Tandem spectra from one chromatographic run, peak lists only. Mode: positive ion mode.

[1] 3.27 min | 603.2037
strong (>30%): 249.109 303.143 603.201
medium (5-30%): 129.104 135.041 160.989 166.061 195.039 205.762 219.084 246.143 248.102 250.131 266.164 307.116 325.044 325.116 333.110 359.208 363.184 365.186 369.228 400.466 402.197 403.191 417.674 427.115 427.662 450.414 456.207 507.153 512.226 520.157 525.149 585.668 594.070

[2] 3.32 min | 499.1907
strong (>30%): 153.014 220.107 260.942 290.022 290.056 377.133 499.194
medium (5-30%): 145.062 161.062 170.048 181.047 199.057 200.077 215.104 217.035 233.085 258.111 267.151 268.145 276.113 293.186 296.227 317.166 319.015 325.094 343.090 399.145 411.224 428.342 428.964 447.769 460.822 475.351 479.168 496.244 497.238

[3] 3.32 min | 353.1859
strong (>30%): 98.978 123.083 153.056 159.083 165.096 173.053 195.064 195.131 211.980 213.042 219.095 219.122 225.096 227.104 250.002 265.077 265.148 272.809 278.015 282.168 288.077 295.163 310.088 311.096 315.159 320.104 321.398 325.087 337.127 339.120 339.178 345.690 351.136 351.174

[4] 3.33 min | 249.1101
strong (>30%): 249.111
medium (5-30%): 93.071 103.059 106.068 115.050 116.059 119.047 123.112 129.069 136.077 141.068 142.074 151.068 153.066 157.081 161.065 163.008 171.074 179.109 185.925 187.074 190.057 193.131 203.064 203.106 209.121 212.091 216.057 216.083 221.088 229.205 230.110 233.085 240.092 247.092 247.247

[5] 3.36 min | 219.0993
strong (>30%): 169.068 189.092 217.102
medium (5-30%): 115.064 123.081 123.116 128.063 135.980 141.068 147.100 157.059 159.068 160.099 177.053 190.090 201.092 203.081 219.099

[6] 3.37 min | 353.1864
strong (>30%): 123.114 124.079 139.068 171.077 201.027 239.098 262.997 281.079 285.101 289.155 310.088 318.060 351.173 351.233 353.189
medium (5-30%): 101.016 123.041 179.077 273.151 299.746 328.026 329.177 337.162 351.431

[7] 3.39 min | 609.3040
strong (>30%): 609.310
medium (5-30%): 181.054 205.990 249.043 265.129 267.161 273.997 291.043 295.157 297.157 307.137 308.702 309.172 318.056 323.142 323.181 327.190 350.179 363.138 367.120 367.169 369.263 382.237 387.078 389.106 405.196 435.165 439.286 455.115 462.131 477.132 478.189 518.153 529.097 556.054 607.206

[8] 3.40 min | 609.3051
strong (>30%): 609.312
medium (5-30%): 111.079 125.139 181.055 205.094 217.108 220.027 228.131 249.854 255.015 261.087 279.154 282.018 307.155 308.164 323.157 338.995 353.183 365.137 411.123 416.268 447.748 455.106 473.166 484.183 486.213 523.599 527.185 567.811 570.427 579.955 588.533 597.241 600.319 605.965 607.240

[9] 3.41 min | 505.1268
strong (>30%): 119.084 133.106 145.050 149.129 167.145 209.150 209.155 213.185 217.117 221.121 246.146 265.134 267.155 303.087 326.186 348.044 357.058 372.187 391.743 401.091 455.276 479.234 490.175 495.526 503.185 503.296
medium (5-30%): 253.207 390.444 418.093

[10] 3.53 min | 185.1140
strong (>30%): 120.088 185.114
medium (5-30%): 98.964 105.036 108.089 114.957 117.953 121.128 127.101 138.983 140.966 141.958 143.997 150.101 167.107 167.975 173.072 176.093 183.093

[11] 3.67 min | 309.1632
strong (>30%): 206.133 307.150 309.166
medium (5-30%): 120.909 139.110 149.028 154.127 161.012 165.124 171.075 175.105 187.043 191.131 193.049 196.094 197.062 199.110 202.076 211.101 217.182 221.080 227.954 235.095 239.113 249.144 255.047 271.270 271.923 273.086 290.148 291.115 291.166 293.136 301.987 307.113 307.214

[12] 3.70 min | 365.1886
strong (>30%): 250.160 258.092 365.194
medium (5-30%): 122.032 125.097 135.083 139.016 147.078 159.013 165.053 165.088 167.074 175.070 203.104 206.096 210.812 211.144 213.165 245.167 257.063 270.041 283.176 290.111 296.142 309.170 318.213 327.162 329.094 345.117 347.183 348.940 362.695 363.188

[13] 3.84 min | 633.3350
strong (>30%): 630.851 631.353 633.331
medium (5-30%): 115.062 137.054 155.069 253.150 283.112 287.044 289.179 294.162 307.155 309.160 320.147 320.318 326.089 327.129 331.130 343.093 367.166 367.196 371.085 377.253 381.226 387.120 391.204 403.255 421.171 431.131 446.275 546.093 622.345 622.857 627.296 631.175 631.270

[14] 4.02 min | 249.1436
strong (>30%): 249.146
medium (5-30%): 98.097 125.061 149.130 151.105 158.030 160.986 175.073 183.030 207.134 220.001 229.091 247.112 247.134
weak (<5%): 176.103 220.086

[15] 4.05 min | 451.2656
strong (>30%): 451.267
medium (5-30%): 102.065 150.057 161.133 163.074 193.084 195.977 208.960 218.057 249.106 249.138 249.143 251.206 267.158 283.705 315.159 317.127 321.188 321.709 326.161 333.172 335.191 347.050 351.166 353.094 363.222 391.188 399.030 412.254 431.229 432.165 448.208 449.160 449.194 449.211 449.258

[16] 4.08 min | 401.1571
strong (>30%): 97.064 107.053 107.086 123.081 133.087 140.982 141.094 155.107 183.008 183.076 202.970 205.108 208.063 230.068 236.081 245.133 246.934 247.162 248.089 255.088 262.117 266.092 272.103 313.050 313.201 314.658 315.156 317.113 330.110 341.131 347.183 361.146 363.180 391.909 399.137 399.197

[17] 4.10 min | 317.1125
strong (>30%): 107.049 119.082 127.077 132.086 137.091 149.057 155.030 170.999 187.113 197.062 206.082 207.103 208.109 209.980 215.122 227.065 231.068 231.247 233.121 236.106 249.028 257.082 259.071 269.149 273.079 275.072 279.134 281.196 299.177 300.208 315.177 317.115
medium (5-30%): 205.128 229.067 283.179 301.198

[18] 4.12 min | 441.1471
strong (>30%): 91.050 113.100 133.085 144.083 162.133 163.922 167.071 188.107 189.084 191.087 231.141 239.100 254.132 262.143 266.150 287.145 289.091 340.139 347.159 348.122 357.163 364.099 369.091 375.180 381.164 382.101 383.008 421.261 425.257 426.523 438.043 438.258 438.293 439.234 441.153

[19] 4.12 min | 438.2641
strong (>30%): 122.849 148.055 149.057 188.084 196.046 207.094 210.115 232.137 257.136 257.290 265.119 265.155 267.165 270.104 276.153 307.169 331.198 333.808 351.125 354.336 355.131 382.965 396.243 399.165 408.661 416.101 419.156 420.200 421.216 425.738 432.446 435.248 435.751 436.245

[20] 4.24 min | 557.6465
strong (>30%): 125.092 133.062 177.085 188.094 207.063 211.094 274.106 284.204 285.132 307.161 309.177 319.115 333.142 345.135 345.867 358.718 364.170 414.102 419.286 423.101 436.994 449.236 457.193 480.192 480.240 518.148 525.285 539.304 541.006 542.656 549.157 550.305 555.350 555.635 555.969

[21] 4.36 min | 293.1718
strong (>30%): 96.898 105.069 129.072 135.111 142.072 162.128 174.981 180.112 188.862 193.162 209.116 227.963 238.046 248.014 249.113 253.083 257.191 273.220 275.154 275.208 291.152 291.200 293.171
medium (5-30%): 127.112 177.205 203.189

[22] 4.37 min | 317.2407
strong (>30%): 198.186 317.245
medium (5-30%): 91.064 92.027 92.119 118.869 120.066 121.986 123.039 128.016 139.051 143.108 144.940 149.013 152.808 155.104 177.910 190.125 195.042 197.803 198.235 199.190 200.190 203.118 204.078 205.017 207.825 219.057 262.127 271.248 272.249 273.984 280.983 287.054 301.174 302.166

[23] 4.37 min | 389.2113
strong (>30%): 389.210
medium (5-30%): 82.073 110.970 121.025 133.067 145.117 167.032 167.076 197.107 201.132 218.157 231.120 231.150 245.127 267.158 270.091 273.112 274.030 277.123 279.109 279.237 281.176 288.212 292.117 325.170 334.274 335.242 355.215 356.208 371.151 373.144 373.221 386.451 387.148 387.344
weak (<5%): 232.129

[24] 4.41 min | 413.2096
strong (>30%): 413.213
medium (5-30%): 133.057 144.095 153.061 165.057 181.054 183.062 205.086 207.034 208.089 209.124 219.092 221.136 225.146 227.803 244.096 275.118 276.100 277.186 291.176 295.105 297.160 301.139 307.060 342.235 372.110 377.184 383.101 389.054 395.271 397.115 397.199 411.163 411.195 411.228 411.277

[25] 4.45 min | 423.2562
strong (>30%): 135.042 149.132 161.186 201.151 205.043 227.044 229.166 230.056 238.126 246.106 249.138 261.113 263.117 265.142 276.093 284.111 299.057 309.101 311.193 315.198 324.137 346.012 347.102 351.349 363.169 365.144 367.250 370.270 389.203 393.218 399.125 401.120 417.150 421.181 421.252 421.302

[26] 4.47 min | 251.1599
strong (>30%): 93.077 101.062 118.144 167.002 173.009 188.969 191.184 202.976 205.120 209.124 221.148 226.154 229.067 233.145 249.147
medium (5-30%): 210.055

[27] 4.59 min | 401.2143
strong (>30%): 125.096 127.110 140.084 169.115 195.136 197.115 205.128 219.095 221.903 227.128 228.134 237.272 245.139 247.216 259.052 261.112 263.068 265.080 267.051 273.089 295.156 296.087 311.077 327.219 327.251 354.130 361.010 364.182 367.204 371.124 383.206 384.068 384.146 384.248 385.110 385.739

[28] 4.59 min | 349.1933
strong (>30%): 349.195
medium (5-30%): 105.030 108.997 191.035 193.123 203.217 205.257 211.943 216.106 218.148 223.129 223.799 229.079 262.068 291.155 293.191 305.267 310.109 310.379 315.195 329.220 332.202 333.193 346.720 347.182 347.316
weak (<5%): 218.171

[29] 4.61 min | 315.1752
strong (>30%): 84.002 127.101 137.136 139.112 149.864 153.118 156.107 156.887 174.094 185.085 203.152 205.993 219.897 223.108 243.096 258.101 273.118 277.207 315.177
medium (5-30%): 154.050 159.113 211.161 259.209 271.191 278.224 295.197 311.253

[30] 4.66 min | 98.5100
strong (>30%): 80.855

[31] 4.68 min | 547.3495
strong (>30%): 105.970 143.084 151.039 158.995 177.120 191.104 191.134 193.120 212.131 234.095 261.106 286.121 292.162 293.187 309.182 311.011 324.195 335.191 337.092 338.856 346.160 363.712 372.187 381.156 391.212 400.227 409.211 423.184 434.157 503.136 525.117 528.379 529.268 531.293 539.527 543.970

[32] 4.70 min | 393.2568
strong (>30%): 155.112 161.981 175.144 185.090 191.101 206.067 211.092 213.118 247.131 247.811 254.247 255.184 261.154 293.118 302.208 305.170 338.179 339.197 341.260 346.071 347.198 349.177 352.711 354.340 357.220 358.307 367.227 375.196 375.265 377.219 377.255 391.187 391.193 391.209 391.245
medium (5-30%): 149.040

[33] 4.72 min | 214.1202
strong (>30%): 192.087 197.020 207.143 214.123
medium (5-30%): 143.995 155.070 193.046 195.097 195.128

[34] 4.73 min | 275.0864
strong (>30%): 224.007 275.090
medium (5-30%): 110.955 189.057 200.086 221.157 242.095 255.047 273.164

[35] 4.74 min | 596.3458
strong (>30%): 103.069 142.949 181.115 201.070 203.788 254.148 269.163 293.136 310.134 312.336 331.159 335.118 335.184 337.089 373.198 377.195 378.193 379.197 385.126 417.134 431.251 456.164 462.276 463.960 477.262 497.186 514.779 517.288 519.282 531.701 540.295 568.125 575.196 586.271 593.320 594.333

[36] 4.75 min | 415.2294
strong (>30%): 415.231
medium (5-30%): 129.077 143.108 167.040 171.100 172.107 179.064 189.155 213.107 215.119 226.107 227.127 227.167 232.141 235.101 237.101 241.139 259.091 267.194 274.878 292.145 320.290 325.802 327.147 328.106 331.221 347.173 357.107 362.802 363.204 367.216 371.217 377.150 391.319 413.167 413.254

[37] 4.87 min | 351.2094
strong (>30%): 349.195
medium (5-30%): 94.923 99.004 111.993 124.081 145.967 161.136 205.043 211.766 220.961 237.070 243.121 247.131 247.720 264.277 271.040 291.186 293.725 298.173 303.184 304.187 306.210 313.173 313.212 327.313 330.182 333.168 333.208 338.095 342.173

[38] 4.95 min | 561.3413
strong (>30%): 98.032 127.079 144.926 148.072 173.129 197.079 201.129 205.117 214.116 216.265 227.173 241.049 249.157 284.101 293.183 319.150 349.192 355.183 359.235 365.227 389.234 424.228 449.249 451.259 458.194 473.270 480.250 489.145 502.297 507.283 508.355 542.235 545.372 558.276 559.288 559.363

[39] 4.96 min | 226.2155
strong (>30%): 109.101 117.979 131.083 133.085 135.085 141.089 151.110 175.154 182.116 187.119 193.079 193.151 207.136 213.159

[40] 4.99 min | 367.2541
strong (>30%): 365.136 367.254
medium (5-30%): 99.047 106.095 107.088 149.015 153.068 205.066 241.092 252.125 279.194 305.198 318.852 321.170 329.040 329.162 329.744 329.780 330.945 331.130 334.012 336.932 345.191 364.019 365.193
weak (<5%): 174.098 300.220

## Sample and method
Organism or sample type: Homo sapiens
MS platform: maXis
Preparation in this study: Moist swabs (50% ethanol), extracted in ethanol-water (1:1); reverse-phase C18 LC, ESI positive, Bruker maXis Impact MS/MS.
Clinical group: healthy
Method: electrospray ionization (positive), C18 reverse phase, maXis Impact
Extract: ethanol-water (1:1)
Material: skin swab
Dataset: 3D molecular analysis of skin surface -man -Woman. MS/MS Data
